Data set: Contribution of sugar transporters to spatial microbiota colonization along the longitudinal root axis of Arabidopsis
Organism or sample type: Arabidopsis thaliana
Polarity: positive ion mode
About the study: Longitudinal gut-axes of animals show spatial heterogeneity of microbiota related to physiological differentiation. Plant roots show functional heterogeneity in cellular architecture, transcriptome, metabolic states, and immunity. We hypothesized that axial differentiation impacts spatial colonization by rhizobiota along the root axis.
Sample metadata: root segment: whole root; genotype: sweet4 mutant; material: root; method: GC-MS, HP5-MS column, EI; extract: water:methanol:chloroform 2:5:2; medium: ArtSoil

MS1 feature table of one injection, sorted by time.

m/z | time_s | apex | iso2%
456.2 | 975 | 7.5e3 | 23
393.2 | 975 | 6.3e3 | -
293.1 | 975 | 5.3e3 | -
507.3 | 975 | 4.9e3 | -
419.2 | 975 | 3.1e3 | -
292.1 | 975 | 3.0e3 | -
394.1 | 975 | 2.8e3 | -
177.0 | 975 | 2.4e3 | -
161.0 | 975 | 2.2e3 | -
432.2 | 975 | 1.4e4 | -
205.1 | 975 | 7.4e3 | -
243.1 | 975 | 3.4e3 | -
206.0 | 975 | 3.0e3 | -
190.1 | 975 | 2.9e3 | -
230.0 | 975 | 2.4e3 | -
415.0 | 976 | 4.4e3 | -
295.1 | 976 | 3.7e3 | -
401.0 | 976 | 3.3e3 | -
207.0 | 976 | 1.1e4 | 16
282.0 | 976 | 6.3e3 | -
341.0 | 976 | 6.2e3 | -
503.1 | 976 | 4.3e3 | -
283.0 | 976 | 3.5e3 | 18
504.1 | 976 | 2.5e3 | -
431.1 | 976 | 2.3e3 | -
429.1 | 976 | 6.8e3 | -
327.0 | 976 | 2.8e3 | -
358.1 | 976 | 1.2e4 | 8
233.1 | 977 | 5.7e3 | -
132.0 | 981 | 3.4e3 | -
327.2 | 981 | 4.9e3 | -
145.0 | 981 | 2.0e3 | -
117.0 | 982 | 6.0e3 | -
361.1 | 985 | 4.7e3 | -
362.2 | 985 | 2.0e3 | -
262.1 | 986 | 3.4e3 | -
191.0 | 986 | 2.7e3 | -
89.0 | 986 | 2.1e3 | -
217.1 | 986 | 1.2e4 | 15
103.0 | 986 | 8.3e3 | -
